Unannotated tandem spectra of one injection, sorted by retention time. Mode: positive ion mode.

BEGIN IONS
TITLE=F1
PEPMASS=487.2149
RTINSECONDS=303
97.0642 12
99.0428 15
121.0618 11
121.1027 10
123.0414 33
123.0810 16
137.0596 21
138.0639 12
139.0067 16
139.0762 10
169.0878 10
181.0858 12
197.0778 25
207.1012 13
209.0794 100
210.0828 10
223.0934 32
237.1116 12
283.1166 18
297.1283 18
325.1189 10
357.1493 14
END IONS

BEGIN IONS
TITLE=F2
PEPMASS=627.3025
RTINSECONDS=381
123.0419 26
123.0808 10
125.0586 9
135.0802 10
137.0591 13
177.0886 10
181.0832 16
183.0630 10
197.0789 20
209.0778 17
223.0947 11
235.1313 10
237.1100 16
253.1412 11
255.1193 12
267.1207 12
269.1349 10
329.1596 12
341.1536 9
624.0350 100
625.0355 17
625.3113 10
END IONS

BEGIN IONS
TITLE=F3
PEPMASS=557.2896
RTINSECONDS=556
97.0649 30
123.0419 76
123.0805 93
137.0574 68
179.1048 33
181.0817 100
183.0623 45
193.0848 36
195.1003 74
197.0782 69
209.0787 57
237.1097 57
251.0883 34
251.1255 45
253.1432 30
255.1189 67
269.1353 32
295.1535 64
297.1285 32
311.1490 51
313.1636 44
557.2877 33
END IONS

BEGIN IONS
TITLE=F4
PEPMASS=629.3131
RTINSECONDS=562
123.0413 100
123.0811 33
137.0578 64
177.0870 30
181.0830 47
183.0625 51
193.0812 30
195.1021 35
197.0781 45
209.0801 40
221.1144 29
237.1086 35
255.1193 41
295.1510 33
309.1293 26
309.1690 32
313.1584 27
323.1460 37
325.1629 32
327.1465 29
329.1579 89
369.1866 25
END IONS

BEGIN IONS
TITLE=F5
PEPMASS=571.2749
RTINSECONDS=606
97.0650 33
123.0415 100
123.0788 30
137.0573 57
139.0750 27
165.0894 25
179.0673 27
179.1058 39
181.0837 65
193.0837 34
195.0996 44
197.0786 55
209.0817 55
211.0950 36
223.0930 33
237.1092 32
251.1233 29
253.1037 27
255.1185 47
267.1194 38
313.1635 27
329.1574 62
END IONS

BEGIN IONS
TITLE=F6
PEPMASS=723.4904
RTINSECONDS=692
123.0416 4
123.0806 6
137.0967 3
153.0912 3
255.1202 3
383.1388 3
439.2039 14
440.2058 4
495.2663 85
496.2688 28
497.2748 5
551.3286 100
552.3327 35
553.3353 9
607.3900 95
608.3937 35
609.4020 6
663.4528 64
664.4554 29
665.4618 7
685.4339 19
686.4398 6
END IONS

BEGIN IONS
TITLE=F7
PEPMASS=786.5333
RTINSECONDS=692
123.0424 6
123.0811 7
124.0867 100
125.0914 12
137.0559 5
137.0957 4
181.0841 7
195.0997 5
209.0774 5
255.1179 5
369.1865 5
387.1991 10
425.2138 7
483.2557 5
495.2650 31
496.2679 12
551.3276 43
552.3306 14
607.3898 40
608.3941 18
663.4532 44
664.4543 21
END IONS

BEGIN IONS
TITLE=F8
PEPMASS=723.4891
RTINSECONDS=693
123.0411 2
123.0814 3
383.1422 3
439.2045 18
440.2072 5
495.2666 100
496.2704 32
497.2746 6
551.3282 95
552.3311 34
553.3365 8
607.3913 85
608.3946 38
609.3967 7
663.4531 59
664.4568 27
665.4618 6
685.4351 23
686.4405 6
END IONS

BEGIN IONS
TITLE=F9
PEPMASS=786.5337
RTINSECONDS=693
97.0651 3
99.0430 4
122.0964 4
123.0417 3
124.0870 100
125.0914 10
137.0578 6
169.0870 3
209.0771 3
237.1092 4
387.1965 4
439.2028 5
495.2655 28
496.2684 11
551.3294 40
552.3338 18
607.3914 48
608.3961 18
609.3979 4
663.4524 39
664.4592 18
665.4515 5
END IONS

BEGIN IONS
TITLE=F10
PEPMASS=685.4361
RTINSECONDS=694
97.0667 2
99.0433 2
123.0414 4
123.0802 4
124.0870 2
139.0755 4
179.1051 2
181.0838 4
193.0841 3
195.1000 3
209.0797 3
235.1309 2
237.1097 2
255.1218 4
295.1502 2
329.1563 5
341.1539 3
369.1875 3
381.1884 3
385.1800 3
683.5909 3
685.4352 100
END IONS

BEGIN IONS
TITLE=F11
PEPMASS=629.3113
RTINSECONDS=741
123.0422 56
137.0569 34
181.0840 43
183.0612 28
195.0986 40
197.0790 39
209.0785 29
237.1075 23
253.1049 24
255.1199 51
267.1193 17
295.1516 18
311.1510 23
313.1599 31
323.1457 22
325.1591 25
327.1407 24
329.1570 100
341.1586 26
369.1889 17
385.1845 18
627.3161 17
END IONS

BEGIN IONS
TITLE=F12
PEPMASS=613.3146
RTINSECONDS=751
123.0416 100
137.0574 40
181.0829 58
183.0618 38
193.0831 33
195.0982 32
197.0782 41
209.0791 52
221.1135 32
223.0934 25
237.1117 66
239.0910 23
251.1256 36
255.1215 60
295.1494 34
309.1350 31
311.1458 50
313.1656 43
323.1423 29
325.1653 39
329.1577 83
341.1550 48
END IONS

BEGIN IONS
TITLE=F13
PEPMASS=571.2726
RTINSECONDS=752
123.0410 84
137.0587 55
179.0664 27
181.0826 47
183.0621 29
193.0831 44
195.1003 43
197.0779 62
209.0797 56
211.0940 24
223.0919 30
237.1095 52
251.1255 27
253.1093 22
255.1207 53
267.1191 32
279.1222 22
295.1543 40
311.1469 21
313.1624 43
325.1599 24
329.1564 100
END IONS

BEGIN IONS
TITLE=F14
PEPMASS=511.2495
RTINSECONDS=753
121.0621 18
123.0414 100
137.0594 18
179.1047 19
181.0835 46
183.0632 24
193.0832 25
195.0982 20
197.0781 31
209.0790 65
221.1139 20
223.0933 30
235.1296 17
237.1101 36
249.1066 17
251.1230 30
265.1033 18
267.1188 33
281.1342 19
293.1371 17
509.2470 32
511.2539 29
END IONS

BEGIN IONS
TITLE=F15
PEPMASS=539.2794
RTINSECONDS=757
123.0415 100
137.0582 30
177.0894 27
181.0835 64
193.0842 31
195.0994 34
197.0786 31
209.0786 34
223.0932 28
235.1327 29
237.1105 40
251.1250 33
255.1189 22
277.1400 24
281.1351 22
282.2792 59
293.1364 22
293.1700 28
295.1519 47
351.1776 28
537.2613 34
537.3022 22
END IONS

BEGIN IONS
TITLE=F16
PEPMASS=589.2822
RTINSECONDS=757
123.0413 55
137.0573 36
181.0830 29
183.0643 21
195.0985 36
197.0781 45
209.0783 38
223.0935 19
235.1304 19
237.1111 24
251.1271 21
253.1037 24
255.1192 56
281.1335 20
295.1517 18
311.1457 22
325.1613 28
329.1571 100
330.1598 22
341.1555 20
587.2991 33
587.4990 22
END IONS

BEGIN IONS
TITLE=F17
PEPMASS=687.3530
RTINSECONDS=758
123.0412 66
137.0576 40
179.0675 25
181.0841 37
183.0630 31
195.0997 25
197.0779 51
209.0776 33
237.1120 32
253.1049 22
255.1189 78
295.1514 23
313.1607 27
329.1576 100
341.1557 47
369.1889 35
381.1865 30
383.2043 23
385.1836 39
387.1999 36
685.4318 54
687.3491 23
END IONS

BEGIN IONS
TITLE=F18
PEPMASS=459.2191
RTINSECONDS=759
111.0815 14
123.0418 89
124.0861 16
137.0563 38
139.0759 16
165.0520 16
177.0900 13
181.0834 27
183.0626 38
193.0829 15
195.0983 33
197.0773 34
209.0790 15
223.0948 20
237.1086 13
255.1201 100
267.1196 13
269.1328 22
309.1627 14
329.1558 32
457.3327 21
459.2161 22
END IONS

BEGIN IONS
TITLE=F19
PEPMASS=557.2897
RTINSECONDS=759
123.0424 100
137.0576 46
165.0511 31
177.0912 23
179.1055 25
181.0828 64
183.0631 32
193.0836 32
195.0988 45
197.0783 49
209.0791 58
223.0941 47
235.1294 25
237.1089 46
251.1251 33
255.1186 55
267.1207 31
283.1141 25
295.1534 27
313.1609 26
555.2825 25
557.2905 25
END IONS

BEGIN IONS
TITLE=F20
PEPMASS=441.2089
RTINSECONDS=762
123.0417 100
123.0793 20
137.0561 31
177.0889 24
179.1057 19
181.0838 64
183.0629 42
193.0863 25
195.0983 18
197.0771 31
209.0800 39
223.0923 43
235.1284 33
237.1097 45
251.0925 23
251.1225 18
253.1054 35
255.1206 59
267.1221 39
283.1174 29
295.1522 30
439.2297 23
END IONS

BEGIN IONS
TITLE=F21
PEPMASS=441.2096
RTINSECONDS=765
121.0622 18
123.0410 100
137.0568 24
165.0501 22
177.0877 20
179.0666 15
179.1041 17
181.0826 52
183.0620 38
193.0857 32
195.0979 21
197.0793 25
209.0789 36
223.0939 27
235.1296 21
237.1089 44
237.1469 16
251.1250 32
255.1198 29
267.1199 24
295.1571 27
439.2286 22
END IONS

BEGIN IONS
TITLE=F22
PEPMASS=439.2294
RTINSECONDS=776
121.0624 25
123.0416 100
177.0872 30
179.0685 26
181.0828 34
191.0666 32
193.0839 39
195.0988 43
197.0788 25
209.0792 52
221.1149 27
223.0912 26
235.1328 27
237.1098 75
239.0886 24
251.0865 22
251.1264 37
265.1026 38
267.1198 27
293.1358 24
437.2125 44
439.2308 44
END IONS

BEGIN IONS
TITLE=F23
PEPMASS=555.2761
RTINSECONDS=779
123.0418 100
137.0578 37
177.0898 27
179.0687 26
181.0841 50
183.0610 35
193.0834 31
195.1005 38
197.0791 48
209.0784 79
223.0950 40
235.1300 40
237.1091 64
253.1053 41
255.1194 48
267.1210 29
295.1139 36
295.1518 40
311.1461 28
325.1601 27
329.1553 36
351.1774 27
END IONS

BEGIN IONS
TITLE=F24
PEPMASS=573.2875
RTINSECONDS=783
123.0417 100
137.0578 42
181.0841 83
183.0621 32
193.0830 24
195.0999 58
197.0781 56
209.0787 30
211.0937 25
223.0929 40
237.1091 36
253.1040 29
253.1388 25
255.1202 65
267.1193 35
269.1350 30
295.1524 25
313.1624 48
327.1423 30
329.1581 98
571.3079 34
571.4678 27
END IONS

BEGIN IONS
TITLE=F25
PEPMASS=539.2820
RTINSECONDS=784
123.0420 100
137.0578 34
177.0886 40
181.0836 60
193.0833 35
195.0985 45
197.0791 26
207.0995 31
209.0793 56
221.1155 29
223.0956 39
235.1302 42
237.1098 48
251.1253 37
255.1202 27
279.1189 32
282.2791 78
295.1179 36
295.1510 59
309.1660 27
537.2667 31
539.2893 38
END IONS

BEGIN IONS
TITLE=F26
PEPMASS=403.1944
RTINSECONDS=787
99.0445 16
111.0440 14
111.0800 15
123.0420 75
123.0802 24
137.0581 35
139.0728 14
165.0524 19
181.0833 38
183.0624 42
195.0988 22
197.0777 82
197.1158 24
211.0956 24
213.1120 19
255.1200 100
255.1571 13
256.1241 14
271.1148 17
329.1560 32
347.1845 16
403.1967 47
END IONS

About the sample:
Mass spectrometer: maXis
Run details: run type: blank; method: C18 RP-UHPLC, positive polarity, Bruker maXis Impact
Project: CIAO C18-LC-MS/MS Positive Polarity
Repository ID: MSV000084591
